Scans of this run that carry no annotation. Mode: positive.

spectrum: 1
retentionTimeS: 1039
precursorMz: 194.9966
moz: [192.125,191.000,188.050,178.055,169.948,161.997,153.955,149.983,147.022,137.051,136.044,135.044,133.066,125.966,108.069,107.049,102.950,88.967]
RelativeIntensity: [6,5,5,5,6,7,5,7,8,5,9,100,5,5,5,33,15,5]

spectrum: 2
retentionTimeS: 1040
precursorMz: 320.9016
moz: [298.882,297.947,280.864,258.890,256.890,256.886,255.893,254.889,253.879,252.870,249.908,226.912,226.892,215.899,214.897,208.875,197.890,180.890]
RelativeIntensity: [20,10,12,9,12,16,15,51,17,9,13,27,100,30,13,9,12,10]

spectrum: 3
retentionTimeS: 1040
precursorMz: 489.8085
moz: [489.806,445.809,429.810,426.798,363.799,354.808,332.827,330.811,326.824,322.825,318.842,303.826,302.813,301.811,298.824,294.916,282.872,251.090]
RelativeIntensity: [100,23,15,15,14,61,19,35,41,15,17,18,14,27,17,15,14,14]

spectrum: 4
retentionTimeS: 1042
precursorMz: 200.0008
moz: [194.998,177.981,176.984,159.966,152.992,152.989,150.984,149.983,148.990,146.978,146.957,136.952,131.975,115.978,113.963,106.981,88.933,84.959]
RelativeIntensity: [24,68,57,91,30,23,19,38,49,20,48,29,100,20,37,18,22,31]

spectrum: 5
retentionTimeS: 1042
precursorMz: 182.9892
moz: [177.977,174.016,173.989,159.970,156.011,150.974,149.009,148.978,148.958,147.975,143.966,140.950,131.993,131.975,129.990,117.983,116.975,113.961]
RelativeIntensity: [26,33,16,99,16,17,17,48,27,17,19,31,36,100,17,25,28,71]

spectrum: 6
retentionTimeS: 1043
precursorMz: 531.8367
moz: [507.818,490.801,489.807,489.787,487.811,467.774,448.882,381.800,354.808,336.821,336.803,332.830,330.808,326.821,323.844,244.908,224.897,215.902]
RelativeIntensity: [66,38,65,45,26,28,22,56,98,29,100,34,30,35,32,41,29,36]

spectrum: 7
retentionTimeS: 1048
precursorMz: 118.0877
moz: [118.088,115.965,115.940,113.963,113.147,99.015,88.930,75.930]
RelativeIntensity: [100,14,13,10,8,16,11,12]

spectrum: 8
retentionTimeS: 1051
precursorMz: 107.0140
moz: [102.312,87.007]
RelativeIntensity: [21,100]

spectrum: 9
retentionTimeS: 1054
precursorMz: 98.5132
moz: [96.010,89.942,86.999,72.938]
RelativeIntensity: [44,45,44,100]

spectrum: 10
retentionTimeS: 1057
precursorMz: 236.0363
moz: [199.996,197.013,195.998,194.992,193.002,180.982,178.998,177.985,176.984,162.971,161.987,159.978,158.973,153.958,148.989,136.954,132.994,125.002]
RelativeIntensity: [10,12,12,46,9,21,11,19,100,12,13,10,19,17,14,20,22,19]

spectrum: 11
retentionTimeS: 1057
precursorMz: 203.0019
moz: [194.992,178.972,174.021,159.970,154.959,153.963,149.985,149.006,148.987,148.979,134.007,131.003,130.977,108.958,105.960,90.959,90.949,84.959]
RelativeIntensity: [43,29,30,100,37,26,67,26,43,36,27,31,40,55,26,27,71,41]

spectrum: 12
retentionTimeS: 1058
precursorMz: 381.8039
moz: [325.823,322.948,298.877,296.930,280.896,276.875,272.855,268.904,265.883,260.936,254.889,240.905,231.891,226.908,226.895,215.921,215.903,197.892]
RelativeIntensity: [31,40,41,100,25,25,27,41,29,26,76,28,27,41,37,36,53,43]

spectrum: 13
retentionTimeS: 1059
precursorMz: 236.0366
moz: [195.991,195.021,194.994,193.993,193.022,180.982,179.002,177.979,176.986,154.964,153.954,148.989,136.956,134.973,132.993,125.960,125.004,90.949]
RelativeIntensity: [8,12,49,7,8,6,10,8,100,9,15,21,9,12,13,6,14,8]

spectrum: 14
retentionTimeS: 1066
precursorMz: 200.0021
moz: [194.991,183.003,180.984,176.983,163.976,159.984,159.969,154.961,149.987,148.998,148.985,141.958,136.954,134.980,132.994,132.958,131.973,116.965]
RelativeIntensity: [50,20,20,34,25,22,53,25,27,18,24,25,43,19,96,17,100,23]

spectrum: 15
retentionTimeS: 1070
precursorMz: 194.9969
moz: [191.875,177.998,165.035,154.977,154.891,144.958,139.181,137.048,136.057,135.042,134.895,120.960,114.970,108.922,107.053,107.044,87.089]
RelativeIntensity: [6,15,11,16,6,19,6,17,16,100,9,7,17,6,21,12,19]

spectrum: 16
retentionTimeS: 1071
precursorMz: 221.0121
moz: [197.017,193.135,178.123,177.985,177.981,176.988,176.970,170.104,162.971,154.960,153.953,150.970,136.951,135.945,135.000,134.979,118.945,118.040]
RelativeIntensity: [22,12,26,23,16,32,12,14,30,20,12,24,100,30,12,24,18,14]

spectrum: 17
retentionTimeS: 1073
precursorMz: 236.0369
moz: [207.078,199.996,196.073,195.016,194.997,188.922,176.985,167.079,166.998,153.959,149.985,148.988,136.953,135.970,134.975,126.005,102.947,90.947]
RelativeIntensity: [8,12,8,20,16,11,100,8,8,10,12,18,10,24,13,9,10,7]

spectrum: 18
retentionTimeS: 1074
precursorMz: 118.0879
moz: [118.088,114.046,106.950,105.034,103.956,103.060,89.938,88.043,87.005]
RelativeIntensity: [100,15,11,13,10,12,5,13,14]

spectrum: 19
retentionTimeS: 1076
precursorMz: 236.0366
moz: [199.992,194.997,193.041,193.030,191.017,177.988,176.984,159.979,153.958,149.990,148.987,136.953,132.996,125.961,125.001,114.844,90.954,89.941]
RelativeIntensity: [8,44,14,19,8,13,100,13,32,7,11,12,13,19,17,7,11,9]

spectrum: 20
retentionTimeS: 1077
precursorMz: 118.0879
moz: [118.087,114.033,113.959,106.036,105.039,105.028,104.018,99.949,90.947,74.983]
RelativeIntensity: [100,16,13,14,12,12,17,9,10,3]

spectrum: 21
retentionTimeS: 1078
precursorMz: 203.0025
moz: [190.920,176.986,172.002,165.007,161.014,158.976,150.987,148.988,136.954,132.997,132.974,132.964,130.978,113.962,108.962,97.005,89.963,84.960]
RelativeIntensity: [34,56,35,26,32,42,28,33,100,96,27,33,42,48,28,27,26,65]

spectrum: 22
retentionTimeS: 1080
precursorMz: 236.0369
moz: [200.002,197.015,194.996,193.027,177.978,176.984,164.981,158.977,154.962,153.956,148.988,136.955,134.973,132.995,125.000,108.955,102.950,97.008]
RelativeIntensity: [8,12,9,10,10,100,8,14,8,12,14,13,9,20,28,8,8,8]

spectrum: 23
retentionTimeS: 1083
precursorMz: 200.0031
moz: [192.998,178.016,177.980,177.951,164.988,159.967,154.967,150.959,149.991,148.974,136.950,132.973,131.974,116.961,113.965,106.942,97.970,72.937]
RelativeIntensity: [22,22,67,38,25,100,37,25,32,52,24,22,88,24,67,41,21,55]

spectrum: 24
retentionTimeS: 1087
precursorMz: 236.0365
moz: [218.010,194.992,180.976,177.988,176.986,175.019,165.025,158.975,154.961,153.955,149.022,148.985,136.959,136.952,131.006,125.011,125.000,121.101]
RelativeIntensity: [7,17,13,12,100,12,6,9,18,13,6,12,9,9,9,7,28,6]

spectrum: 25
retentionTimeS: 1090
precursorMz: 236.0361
moz: [197.007,195.007,194.992,190.994,178.008,176.985,175.016,168.986,167.001,153.980,153.954,149.133,148.988,138.966,135.941,125.966,125.004,118.981]
RelativeIntensity: [15,18,40,11,14,100,18,10,13,15,25,10,13,11,10,13,13,11]

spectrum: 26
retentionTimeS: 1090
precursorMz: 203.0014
moz: [183.012,177.969,176.988,173.029,164.986,163.051,162.969,161.966,160.974,159.968,137.958,136.983,136.949,132.995,130.980,123.114,113.966,106.939]
RelativeIntensity: [28,23,86,25,23,51,24,22,26,100,22,25,51,58,22,30,22,22]

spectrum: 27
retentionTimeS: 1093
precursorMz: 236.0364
moz: [206.933,194.994,193.991,193.026,177.977,177.016,177.006,176.987,175.992,175.022,154.965,153.957,148.989,125.013,125.002,114.985,108.960,90.944]
RelativeIntensity: [10,54,13,54,22,16,15,100,11,19,10,31,14,16,26,10,14,11]

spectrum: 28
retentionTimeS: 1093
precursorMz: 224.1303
moz: [224.133,207.166,202.977,183.925,166.063,165.071,165.059,164.982,155.973,150.944,135.049,121.065,108.961,105.043,95.049,93.070,91.053,79.057]
RelativeIntensity: [68,18,21,19,18,33,73,18,28,18,18,61,18,17,29,100,77,29]

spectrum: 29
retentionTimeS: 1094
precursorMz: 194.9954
moz: [176.085,170.907,167.980,165.888,162.967,153.145,143.977,138.072,136.078,136.040,135.043,135.019,120.131,116.061,107.948,107.052,104.045,85.088]
RelativeIntensity: [16,18,12,6,8,6,14,26,14,7,100,5,14,16,14,29,5,13]

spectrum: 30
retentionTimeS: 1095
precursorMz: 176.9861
moz: [172.012,167.041,164.907,156.004,151.013,138.049,137.040,136.992,136.949,132.996,131.003,125.962,125.005,121.029,118.945,117.062,106.976,97.067]
RelativeIntensity: [21,30,17,20,46,21,100,23,23,52,17,27,23,24,24,28,17,22]

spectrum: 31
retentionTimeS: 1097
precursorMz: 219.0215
moz: [200.000,195.006,176.981,166.993,164.985,162.970,159.979,154.962,153.955,151.005,148.987,136.954,135.949,133.989,132.996,130.985,118.977,114.983]
RelativeIntensity: [36,14,100,14,20,31,34,21,62,20,71,36,16,15,64,14,20,20]

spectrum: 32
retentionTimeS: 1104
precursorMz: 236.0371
moz: [194.995,193.982,193.027,182.971,180.985,176.985,166.996,158.973,153.959,148.989,139.013,135.968,133.071,132.995,125.003,97.007,93.067,90.951]
RelativeIntensity: [37,14,17,8,11,100,13,12,18,24,10,18,8,13,36,13,8,14]

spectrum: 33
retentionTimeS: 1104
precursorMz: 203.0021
moz: [196.994,180.976,177.990,176.986,174.036,160.972,159.066,155.979,149.026,146.040,138.965,136.954,133.958,126.966,125.974,113.967,102.948,89.938]
RelativeIntensity: [24,25,18,18,22,28,17,19,20,17,20,100,20,27,24,17,17,22]

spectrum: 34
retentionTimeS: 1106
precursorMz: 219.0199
moz: [194.997,176.987,176.049,162.972,153.955,151.004,148.990,136.951,135.945,134.985,134.973,132.993,130.961,118.944,114.984,108.961,102.948,90.951]
RelativeIntensity: [70,100,13,33,61,18,61,29,17,11,20,63,11,22,14,19,12,20]

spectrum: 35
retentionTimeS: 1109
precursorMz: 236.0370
moz: [195.019,195.000,193.029,177.027,176.996,176.984,175.014,164.986,161.985,153.961,153.951,153.003,152.999,135.969,132.998,125.003,118.942,97.008]
RelativeIntensity: [29,58,57,20,40,100,32,19,28,41,26,35,24,19,31,58,23,68]

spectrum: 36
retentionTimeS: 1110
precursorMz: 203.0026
moz: [195.054,176.985,174.988,165.031,159.966,152.082,149.988,149.030,148.977,141.967,141.958,132.977,131.993,131.974,117.973,104.962,100.950,84.961]
RelativeIntensity: [29,100,50,22,49,22,23,38,22,27,29,34,30,62,23,22,22,64]

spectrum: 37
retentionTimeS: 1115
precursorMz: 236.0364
moz: [228.007,209.010,199.999,194.993,193.027,180.978,177.985,176.984,175.019,158.973,158.935,153.959,152.997,151.983,148.984,132.993,125.002,97.008]
RelativeIntensity: [11,11,16,23,13,12,16,100,17,23,11,17,27,17,18,14,60,12]

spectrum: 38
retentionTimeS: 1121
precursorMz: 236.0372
moz: [202.994,194.995,194.949,193.031,176.985,173.993,163.979,153.958,150.963,149.986,148.987,137.003,136.951,135.947,133.975,131.003,125.002,122.059]
RelativeIntensity: [12,24,8,20,100,8,12,17,7,8,23,8,11,18,8,8,25,7]

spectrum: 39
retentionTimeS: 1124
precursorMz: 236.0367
moz: [219.045,194.995,193.042,193.030,181.986,176.983,175.012,168.011,161.063,159.101,158.973,157.971,153.956,152.997,148.992,143.011,135.965,125.001]
RelativeIntensity: [12,63,16,68,11,100,17,12,12,11,19,11,35,19,16,11,29,67]

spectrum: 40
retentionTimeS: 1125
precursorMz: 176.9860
moz: [167.073,167.059,166.998,163.969,154.965,148.985,147.011,143.007,137.035,136.951,134.998,133.001,127.006,126.969,125.002,124.020,106.979,84.964]
RelativeIntensity: [22,16,19,27,44,21,16,22,41,17,25,18,21,18,100,16,23,21]

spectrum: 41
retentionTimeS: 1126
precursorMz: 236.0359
moz: [200.003,194.994,193.031,193.026,193.021,177.990,176.984,175.018,151.961,143.012,141.980,136.953,135.966,135.943,132.994,130.999,125.014,125.003]
RelativeIntensity: [14,51,26,24,16,14,100,19,16,15,10,14,28,12,18,10,22,29]

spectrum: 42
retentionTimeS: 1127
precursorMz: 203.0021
moz: [177.980,172.022,165.033,163.975,162.971,159.973,153.054,150.995,146.963,145.986,136.987,136.955,134.982,132.995,123.945,100.973,84.971,84.958]
RelativeIntensity: [23,28,28,25,24,81,30,35,25,25,28,100,32,47,26,24,45,28]

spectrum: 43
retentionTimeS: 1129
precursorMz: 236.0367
moz: [231.001,194.988,193.047,193.026,177.986,177.022,176.987,175.022,167.001,152.998,148.989,135.966,134.974,132.994,125.002,122.972,113.061,106.990]
RelativeIntensity: [11,11,18,49,29,22,100,34,10,24,21,22,12,21,21,11,10,20]

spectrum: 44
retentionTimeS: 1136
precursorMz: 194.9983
moz: [193.094,190.996,184.979,176.067,159.068,151.070,150.027,149.986,138.075,138.064,135.069,135.044,125.000,109.968,107.050,95.054,90.905,79.055]
RelativeIntensity: [13,28,19,19,24,21,24,24,20,53,20,100,57,11,60,25,16,20]

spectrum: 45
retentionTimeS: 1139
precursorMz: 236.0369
moz: [217.013,200.002,196.004,194.995,193.028,177.973,176.987,174.986,163.998,153.954,153.007,152.996,151.004,132.993,125.005,120.957,106.996,84.968]
RelativeIntensity: [9,8,9,50,38,14,100,9,9,18,26,26,16,10,45,10,9,9]

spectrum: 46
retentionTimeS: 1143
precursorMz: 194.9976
moz: [170.801,165.039,148.964,148.123,138.822,138.066,136.974,135.060,135.046,123.969,107.048,97.008,79.970]
RelativeIntensity: [8,27,7,33,7,49,7,25,100,18,41,15,8]

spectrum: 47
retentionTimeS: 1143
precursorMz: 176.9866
moz: [173.056,167.100,167.069,167.001,151.002,148.983,145.050,137.038,134.975,125.016,119.945,90.948,86.955,73.051]
RelativeIntensity: [19,13,17,18,13,18,7,100,23,13,17,9,11,4]

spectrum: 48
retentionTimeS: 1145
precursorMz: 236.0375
moz: [234.052,225.883,198.936,195.041,194.993,193.029,179.005,176.984,176.972,175.013,162.968,155.973,153.953,152.991,148.990,135.972,128.950,125.007]
RelativeIntensity: [16,15,16,27,73,47,24,100,26,20,32,16,24,15,22,36,16,30]

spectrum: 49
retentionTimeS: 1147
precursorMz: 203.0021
moz: [176.984,171.014,164.954,161.189,160.989,160.076,160.025,155.963,154.961,149.020,147.994,147.972,144.960,136.956,131.976,116.979,113.963,84.960]
RelativeIntensity: [26,24,20,20,28,28,20,24,69,20,21,21,20,27,100,20,21,51]

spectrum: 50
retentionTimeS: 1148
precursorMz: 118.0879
moz: [118.087,107.064,105.039,102.057,96.008,91.941]
RelativeIntensity: [100,4,43,9,16,12]

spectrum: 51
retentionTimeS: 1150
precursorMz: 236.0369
moz: [219.030,195.997,194.993,193.052,193.035,178.999,176.985,162.969,158.993,153.957,132.993,125.959,125.002,118.941,106.988,102.947,97.008,89.964]
RelativeIntensity: [11,18,25,10,10,17,100,17,8,23,27,9,58,9,19,9,9,8]

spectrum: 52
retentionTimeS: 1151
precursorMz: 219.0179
moz: [200.001,199.991,194.996,191.055,190.985,177.991,176.985,174.986,159.970,154.965,154.059,153.959,148.991,136.955,133.996,132.994,131.971,130.952]
RelativeIntensity: [18,14,47,9,10,26,100,9,35,10,9,24,46,31,11,43,10,11]

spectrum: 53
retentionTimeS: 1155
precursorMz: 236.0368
moz: [195.018,194.997,193.028,180.980,176.984,175.016,173.078,161.993,158.972,152.998,148.990,141.017,135.970,132.988,125.002,118.945,100.968,97.008]
RelativeIntensity: [9,14,19,12,100,11,9,10,22,24,10,9,28,9,82,9,9,15]

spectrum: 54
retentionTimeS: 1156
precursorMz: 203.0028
moz: [201.214,179.023,176.984,174.984,165.951,151.001,148.979,144.091,141.958,136.949,131.972,130.852,125.961,107.094,106.984,104.985,102.970,98.974]
RelativeIntensity: [21,27,24,21,21,58,36,26,21,100,65,20,26,24,30,24,37,21]

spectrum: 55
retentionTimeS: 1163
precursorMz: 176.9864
moz: [176.988,167.002,163.930,149.997,148.998,148.987,148.020,147.009,140.084,137.039,136.956,125.004,119.043,108.956,108.074,97.008,92.964,72.944]
RelativeIntensity: [17,24,6,11,28,11,19,17,17,42,20,100,9,25,7,21,23,15]

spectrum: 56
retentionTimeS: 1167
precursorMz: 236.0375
moz: [219.034,194.993,194.031,193.045,193.029,178.995,177.989,177.039,176.983,175.018,174.997,165.033,143.016,135.969,125.002,118.941,111.022,88.965]
RelativeIntensity: [13,25,13,32,40,18,14,13,67,34,21,34,13,17,100,23,14,24]

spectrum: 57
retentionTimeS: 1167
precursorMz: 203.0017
moz: [178.994,163.043,155.114,154.966,148.975,148.949,138.970,136.972,136.951,136.021,132.993,132.967,131.970,125.058,118.976,116.970,108.958,88.933]
RelativeIntensity: [29,30,27,43,37,27,30,33,100,38,45,44,25,34,29,40,41,27]

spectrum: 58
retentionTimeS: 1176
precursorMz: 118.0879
moz: [118.087,90.947,83.047]
RelativeIntensity: [100,7,3]

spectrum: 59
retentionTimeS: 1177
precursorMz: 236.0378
moz: [195.015,194.997,193.028,193.015,176.984,175.022,167.049,148.993,148.983,147.025,137.040,136.955,135.942,125.013,125.001,117.958,108.041,97.005]
RelativeIntensity: [25,51,92,26,75,39,29,38,31,22,24,45,28,65,100,22,22,28]

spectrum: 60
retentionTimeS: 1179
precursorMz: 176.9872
moz: [175.055,155.001,148.990,148.039,148.020,137.038,136.085,135.951,135.940,125.002,119.052,106.993,100.968,98.070,91.051,88.949,84.964,81.037]
RelativeIntensity: [17,26,19,18,19,100,21,17,17,38,21,19,26,19,22,20,19,24]

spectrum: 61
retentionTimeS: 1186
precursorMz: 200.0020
moz: [191.989,178.979,176.982,159.972,158.981,153.961,148.987,148.974,138.948,132.996,131.988,131.974,130.979,116.968,115.040,113.962,88.932,84.959]
RelativeIntensity: [18,31,26,34,18,18,33,68,19,27,33,100,33,30,17,28,18,28]

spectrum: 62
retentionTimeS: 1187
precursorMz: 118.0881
moz: [118.086,114.043,105.081,98.988,93.023,92.051,88.084]
RelativeIntensity: [100,11,3,7,3,12,4]

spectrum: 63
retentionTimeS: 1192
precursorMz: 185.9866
moz: [181.978,163.044,160.991,160.970,149.981,137.051,135.046,135.006,132.968,125.141,122.975,119.999,118.970,116.984,116.970,114.965,114.948,108.956]
RelativeIntensity: [26,29,23,19,24,20,27,37,43,17,25,17,18,22,100,23,23,25]

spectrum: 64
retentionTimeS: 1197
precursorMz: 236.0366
moz: [234.134,195.992,194.996,193.048,193.030,180.972,177.984,176.986,174.987,174.976,162.973,153.955,153.008,152.982,146.975,135.969,125.010,125.007]
RelativeIntensity: [13,23,55,26,44,15,29,100,31,14,22,39,14,18,21,26,50,57]

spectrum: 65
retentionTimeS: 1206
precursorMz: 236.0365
moz: [200.997,197.006,195.000,193.071,179.995,177.009,176.984,175.018,153.148,152.998,148.018,144.982,143.014,135.970,133.977,125.002,117.954,100.968]
RelativeIntensity: [15,23,26,14,14,14,100,18,14,48,19,15,17,20,17,53,23,15]
